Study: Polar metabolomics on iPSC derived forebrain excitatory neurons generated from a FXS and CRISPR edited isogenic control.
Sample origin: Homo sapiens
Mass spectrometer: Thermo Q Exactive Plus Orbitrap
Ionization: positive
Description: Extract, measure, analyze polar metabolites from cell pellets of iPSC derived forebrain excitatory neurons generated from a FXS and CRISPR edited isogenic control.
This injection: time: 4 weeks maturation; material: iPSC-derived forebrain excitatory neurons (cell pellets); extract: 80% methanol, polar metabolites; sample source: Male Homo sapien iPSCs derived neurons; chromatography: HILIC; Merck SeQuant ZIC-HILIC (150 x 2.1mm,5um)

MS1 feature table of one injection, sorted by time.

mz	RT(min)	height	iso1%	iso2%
125.060	3.35	4.7e4	-	-
488.154	3.35	4.4e4	-	-
120.066	3.35	4.2e4	-	-
232.118	3.35	3.5e4	-	-
97.040	3.38	1.5e5	-	-
118.091	3.38	8.1e4	-	-
135.080	3.38	5.5e4	-	-
104.037	3.38	4.7e4	-	-
238.144	3.38	4.4e4	-	-
261.110	3.38	4.4e4	-	-
133.097	3.38	4.3e4	-	-
163.087	3.38	3.7e4	-	-
245.149	3.40	4.6e4	-	-
192.088	3.40	4.4e4	-	-
118.082	3.43	8.3e4	-	-
124.112	3.43	6.9e4	-	-
105.074	3.43	3.2e4	-	-
101.071	3.45	2.5e5	-	-
222.149	3.45	1.3e5	-	-
210.196	3.45	1.2e5	-	-
142.123	3.45	1.0e5	-	-
220.097	3.45	5.6e4	-	-
217.105	3.45	4.7e4	-	-
144.138	3.45	4.5e4	-	-
158.986	3.45	4.2e4	-	-
159.076	3.50	1.0e5	-	-
112.076	3.50	9.0e4	-	-
156.981	3.50	4.6e4	-	-
170.118	3.52	2.2e5	-	-
180.138	3.52	1.6e5	-	-
106.065	3.52	5.3e4	-	-
183.113	3.52	4.6e4	-	-
172.169	3.52	4.3e4	-	-
173.082	3.52	3.5e4	-	-
312.155	3.52	3.4e4	-	-
73.085	3.52	3.0e4	-	-
196.133	3.55	1.2e5	-	-
179.119	3.55	1.1e5	-	-
177.139	3.55	1.0e5	-	-
250.093	3.55	8.6e4	-	-
154.123	3.55	6.8e4	-	-
319.161	3.55	5.0e4	-	-
170.129	3.55	4.6e4	-	-
83.086	3.55	4.4e4	-	-
193.095	3.55	3.6e4	-	-
196.108	3.55	3.3e4	-	-
154.061	3.55	3.3e4	-	-
132.089	3.57	3.5e4	-	-
295.201	3.57	3.4e4	-	-
225.123	3.57	3.3e4	-	-
259.129	3.59	6.0e4	-	-
184.097	3.59	5.3e4	-	-
105.070	3.59	3.4e4	-	-
129.066	3.62	2.6e5	-	-
178.131	3.62	1.6e5	-	-
178.130	3.62	1.3e5	-	-
232.061	3.62	1.2e5	-	-
197.103	3.62	6.5e4	-	-
251.139	3.62	5.3e4	-	-
253.128	3.62	5.2e4	-	-
159.100	3.62	4.0e4	-	-
150.128	3.67	1.7e5	-	-
180.130	3.67	1.4e5	-	-
113.091	3.67	6.6e4	-	-
200.128	3.67	5.5e4	-	-
101.060	3.67	4.5e4	-	-
303.123	3.67	3.0e4	-	-
178.109	3.69	1.0e5	-	-
178.133	3.69	7.2e4	-	-
255.137	3.69	6.2e4	-	-
132.081	3.69	4.7e4	-	-
197.128	3.69	4.6e4	-	-
264.196	3.69	3.7e4	-	-
87.056	3.71	1.6e5	-	-
104.109	3.71	1.2e5	-	-
188.164	3.71	7.8e4	-	-
133.079	3.71	4.3e4	-	-
84.081	3.74	2.0e5	-	-
178.114	3.74	1.8e5	-	-
206.093	3.74	1.3e5	-	-
162.103	3.74	1.2e5	-	-
118.083	3.74	8.3e4	-	-
103.095	3.74	6.6e4	-	-
93.045	3.74	6.3e4	-	-
261.110	3.74	5.7e4	-	-
192.088	3.74	5.1e4	-	-
192.077	3.74	4.9e4	-	-
102.055	3.74	4.7e4	-	-
176.107	3.74	4.1e4	-	-
191.085	3.74	3.6e4	-	-
178.116	3.76	1.3e5	-	-
124.076	3.79	1.8e5	-	-
335.158	3.79	3.6e4	-	-
298.274	3.79	3.3e4	-	-
257.149	3.81	4.0e4	-	-
125.090	3.81	3.7e4	-	-
319.161	3.81	3.4e4	-	-
244.154	3.84	8.2e4	-	-
196.077	3.84	4.6e4	-	-
112.095	3.84	3.9e4	-	-
234.149	3.84	3.3e4	-	-
123.092	3.86	9.2e4	-	-
222.098	3.86	4.2e4	-	-
116.082	3.86	4.0e4	-	-
171.078	3.88	6.7e4	-	-
194.129	3.88	4.2e4	-	-
295.201	3.88	3.2e4	-	-
193.122	3.91	4.5e4	-	-
343.306	3.91	4.1e4	-	-
169.986	3.91	3.8e4	-	-
166.123	3.93	5.9e4	-	-
191.029	3.93	4.6e4	-	-
201.139	3.93	4.5e4	-	-
85.040	3.93	4.2e4	-	-
296.051	3.93	3.4e4	-	-
302.196	3.93	3.2e4	-	-
155.154	3.96	1.9e5	-	-
209.102	3.96	8.5e4	-	-
118.082	3.96	7.3e4	-	-
104.111	3.96	5.3e4	-	-
175.123	3.96	5.1e4	-	-
252.025	3.96	4.0e4	-	-
142.061	3.96	3.9e4	-	-
144.113	3.96	3.7e4	-	-
169.142	3.96	3.6e4	-	-
264.196	3.96	3.4e4	-	-
168.066	3.98	4.4e5	13	-
223.154	3.98	3.4e5	-	-
209.138	3.98	2.6e5	-	-
103.076	3.98	1.9e5	-	-
203.121	3.98	7.7e4	-	-
124.039	3.98	6.5e4	-	-
185.092	3.98	5.3e4	-	-
338.341	3.98	5.0e4	-	-
272.185	3.98	5.0e4	-	-
163.075	3.98	4.3e4	-	-
182.190	3.98	4.2e4	-	-
212.164	3.98	3.7e4	-	-
149.060	3.98	3.4e4	-	-
232.165	4.00	5.5e4	-	-
137.107	4.00	4.9e4	-	-
208.097	4.00	4.2e4	-	-
172.170	4.00	3.8e4	-	-
277.199	4.03	2.1e5	-	-
229.154	4.03	5.1e4	-	-
138.103	4.05	1.2e5	-	-
204.088	4.05	8.8e4	-	-
164.107	4.05	5.3e4	-	-
131.126	4.05	4.3e4	-	-
269.211	4.05	3.8e4	-	-
98.985	4.05	2.8e4	-	-
132.102	4.08	3.9e5	-	-
208.133	4.08	9.5e4	-	-
178.131	4.08	7.1e4	-	-
303.123	4.08	5.6e4	-	-
151.061	4.08	4.9e4	-	-
521.512	4.08	4.2e4	-	-
178.133	4.08	4.0e4	-	-
153.139	4.08	3.0e4	-	-
101.071	4.10	2.9e5	-	-
118.123	4.10	1.6e5	-	-
85.029	4.10	9.1e4	-	-
191.085	4.10	4.3e4	-	-
159.100	4.10	3.8e4	-	-
156.102	4.13	1.1e5	-	-
183.113	4.13	5.2e4	-	-
236.128	4.13	5.1e4	-	-
104.111	4.13	4.7e4	-	-
233.152	4.13	4.4e4	-	-
199.108	4.13	3.8e4	-	-
217.104	4.13	3.5e4	-	-
215.077	4.15	4.3e4	-	-
139.075	4.15	3.2e4	-	-
240.171	4.15	2.8e4	-	-
256.093	4.17	1.3e5	-	-
96.056	4.17	6.4e4	-	-
232.170	4.17	4.4e4	-	-
214.107	4.20	7.0e4	-	-
121.105	4.20	5.2e4	-	-
145.105	4.20	3.9e4	-	-
302.196	4.20	3.6e4	-	-
118.083	4.22	7.5e4	-	-
193.122	4.22	4.1e4	-	-
226.180	4.22	3.7e4	-	-
234.918	4.25	5.5e4	-	-
241.986	4.25	4.9e4	-	-
114.111	4.25	4.2e4	-	-
73.085	4.25	3.8e4	-	-
296.051	4.25	3.7e4	-	-
176.035	4.25	3.5e4	-	-
111.044	4.25	3.4e4	-	-
144.927	4.27	9.8e4	-	-
89.071	4.27	8.5e4	-	-
226.012	4.27	5.6e4	-	-
132.089	4.27	4.3e4	-	-
164.070	4.27	3.9e4	-	-
180.077	4.27	3.8e4	-	-
164.128	4.27	3.7e4	-	-
212.033	4.29	9.6e4	-	-
125.038	4.29	3.5e4	-	-
209.128	4.32	5.1e4	-	-
124.040	4.32	3.8e4	-	-
166.975	4.34	7.2e4	-	-
388.342	4.34	4.2e4	-	-
267.173	4.37	5.7e4	-	-
211.144	4.37	4.1e4	-	-
175.090	4.37	3.4e4	-	-
118.082	4.39	9.6e4	-	-
84.056	4.39	8.0e4	-	-
184.181	4.39	3.8e4	-	-
226.107	4.39	3.8e4	-	-
178.086	4.39	3.7e4	-	-
162.112	4.42	1.8e5	-	-
416.373	4.42	6.5e4	-	-
266.079	4.42	4.7e4	-	-
230.139	4.42	4.4e4	-	-
164.128	4.42	3.7e4	-	-
208.181	4.42	3.5e4	-	-
262.143	4.42	3.3e4	-	-
113.071	4.44	4.4e5	-	-
122.071	4.44	3.5e5	-	-
180.102	4.44	3.3e5	11	-
126.066	4.44	3.0e5	-	-
244.098	4.44	2.1e5	-	-
200.100	4.44	7.3e4	-	-
102.067	4.44	6.5e4	-	-
84.045	4.44	6.3e4	-	-
181.097	4.44	6.2e4	-	-
189.113	4.44	6.0e4	-	-
393.297	4.44	5.8e4	-	-
147.055	4.44	5.7e4	-	-
201.089	4.44	4.0e4	-	-
118.093	4.44	3.9e4	-	-
163.087	4.44	3.9e4	-	-
144.138	4.44	3.7e4	-	-
140.082	4.46	3.7e5	-	-
163.098	4.46	2.8e5	-	-
134.027	4.46	1.8e5	-	-
88.022	4.46	1.7e5	-	-
164.093	4.46	1.3e5	-	-
257.149	4.46	8.4e4	-	-
183.077	4.46	7.0e4	-	-
177.077	4.46	6.1e4	-	-
167.118	4.46	5.2e4	-	-
171.138	4.46	4.8e4	-	-
187.144	4.46	4.4e4	-	-
206.154	4.46	4.3e4	-	-
207.124	4.46	3.9e4	-	-
105.066	4.46	3.5e4	-	-
269.211	4.46	3.5e4	-	-
305.124	4.49	1.4e5	-	-
213.160	4.49	7.7e4	-	-
75.056	4.49	5.7e4	-	-
455.185	4.49	5.7e4	-	-
234.149	4.49	4.2e4	-	-
101.060	4.49	3.9e4	-	-
136.112	4.49	3.3e4	-	-
222.085	4.51	8.3e4	-	-
154.086	4.54	2.1e5	-	-
283.165	4.54	4.9e4	-	-
134.118	4.56	3.1e5	-	-
184.097	4.56	2.7e5	-	-
90.055	4.56	1.5e5	-	-
238.144	4.56	1.1e5	-	-
405.199	4.56	9.8e4	-	-
221.115	4.56	6.7e4	-	-
240.171	4.56	4.1e4	-	-
244.118	4.56	3.7e4	-	-
272.185	4.56	3.6e4	-	-
183.113	4.56	3.6e4	-	-
120.066	4.56	3.5e4	-	-
182.190	4.58	3.4e4	-	-
158.986	4.61	5.6e4	-	-
141.051	4.61	5.4e4	-	-
99.056	4.63	3.2e5	-	-
160.097	4.63	1.9e5	-	-
264.082	4.63	1.2e5	-	-
220.107	4.63	9.2e4	-	-
200.128	4.63	3.6e4	-	-
143.154	4.66	2.7e5	-	-
328.139	4.66	6.0e4	-	-
108.056	4.66	5.8e4	-	-
137.107	4.66	5.0e4	-	-
100.087	4.66	3.8e4	-	-
548.540	4.66	3.5e4	-	-
184.133	4.66	3.3e4	-	-
212.102	4.68	4.1e5	12	-
310.249	4.68	2.7e5	-	-
117.074	4.68	9.6e4	-	-
181.108	4.68	8.4e4	-	-
103.087	4.68	6.9e4	-	-
141.077	4.68	6.7e4	-	-
238.180	4.68	4.7e4	-	-
186.185	4.68	4.7e4	-	-
236.128	4.68	4.5e4	-	-
125.090	4.68	4.1e4	-	-
163.087	4.68	4.0e4	-	-
150.091	4.68	4.0e4	-	-
161.082	4.71	6.1e4	-	-
227.103	4.71	5.3e4	-	-
144.113	4.71	4.4e4	-	-
203.092	4.71	4.1e4	-	-
112.095	4.71	3.9e4	-	-
169.142	4.71	3.7e4	-	-
128.082	4.73	1.4e5	-	-
111.075	4.73	6.2e4	-	-
136.048	4.75	1.3e5	-	-
100.051	4.75	8.5e4	-	-
142.098	4.78	6.6e4	-	-
96.064	4.78	5.1e4	-	-
208.170	4.78	4.2e4	-	-
137.046	4.78	3.9e4	-	-
155.081	4.80	1.1e5	-	-
126.055	4.80	1.0e5	-	-
118.091	4.80	9.5e4	-	-
227.085	4.80	8.6e4	-	-
267.077	4.80	7.9e4	-	-
250.043	4.80	7.9e4	-	-
194.067	4.80	7.5e4	-	-
234.185	4.80	7.3e4	-	-
165.139	4.80	6.9e4	-	-
135.080	4.80	6.0e4	-	-
132.066	4.80	5.9e4	-	-
180.077	4.80	5.6e4	-	-
132.089	4.80	5.0e4	-	-
311.252	4.80	4.9e4	-	-
258.074	4.80	3.5e4	-	-
109.076	4.83	2.5e5	-	-
258.170	4.83	1.6e5	-	-
126.103	4.83	1.2e5	-	-
164.082	4.83	1.0e5	-	-
100.040	4.83	7.3e4	-	-
159.076	4.83	5.6e4	-	-
71.061	4.83	4.7e4	-	-
105.074	4.83	4.1e4	-	-
245.095	4.85	4.2e5	15	-
136.087	4.85	3.6e5	-	-
137.082	4.85	3.1e5	-	-
85.077	4.85	2.7e5	-	-
125.107	4.85	2.6e5	-	-
149.082	4.85	2.1e5	-	-
179.093	4.85	1.9e5	-	-
115.050	4.85	1.6e5	-	-
150.103	4.85	1.5e5	-	-
143.118	4.85	1.5e5	-	-
108.081	4.85	1.4e5	-	-
116.107	4.85	1.2e5	-	-
150.066	4.85	1.1e5	-	-
212.087	4.85	9.0e4	-	-
135.067	4.85	8.9e4	-	-
188.093	4.85	8.8e4	-	-
201.160	4.85	7.6e4	-	-
165.102	4.85	7.5e4	-	-
168.150	4.85	5.6e4	-	-
114.111	4.85	5.0e4	-	-
234.149	4.85	4.7e4	-	-
148.087	4.87	2.2e5	-	-
237.087	4.87	1.3e5	-	-
114.055	4.87	1.3e5	-	-
153.102	4.87	1.1e5	-	-
193.108	4.87	1.0e5	-	-
215.139	4.87	9.0e4	-	-
113.082	4.87	5.6e4	-	-
173.128	4.87	5.6e4	-	-
153.077	4.90	9.3e4	-	-
153.066	4.90	8.0e4	-	-
187.108	4.90	8.0e4	-	-
259.190	4.90	7.0e4	-	-
131.126	4.90	5.2e4	-	-
86.061	4.92	3.9e5	-	-
190.107	4.92	3.7e5	-	-
182.085	4.92	3.5e5	-	-
117.103	4.92	2.4e5	-	-
220.040	4.92	2.3e5	-	-
212.103	4.92	2.0e5	-	-
127.050	4.92	1.9e5	-	-
760.584	4.92	1.7e5	62	-
141.102	4.92	1.6e5	-	-
94.066	4.92	1.5e5	-	-
138.055	4.92	1.4e5	-	-
151.087	4.92	1.2e5	-	-
170.065	4.92	1.1e5	-	-
206.117	4.92	1.1e5	-	-
470.143	4.92	1.0e5	-	-
446.167	4.92	1.0e5	-	-
120.056	4.92	1.0e5	-	-
88.113	4.92	1.0e5	-	-
118.082	4.92	1.0e5	-	-
178.118	4.92	8.8e4	-	-
98.080	4.92	7.8e4	-	-
172.112	4.92	7.5e4	-	-
135.092	4.92	7.5e4	-	-
192.077	4.92	7.4e4	-	-
196.072	4.92	6.9e4	-	-
128.090	4.92	5.8e4	-	-
169.108	4.92	5.5e4	-	-
756.549	4.92	4.5e4	-	-
734.569	4.95	3.7e5	-	-
241.154	4.95	2.3e5	-	-
762.599	4.95	1.9e5	-	-
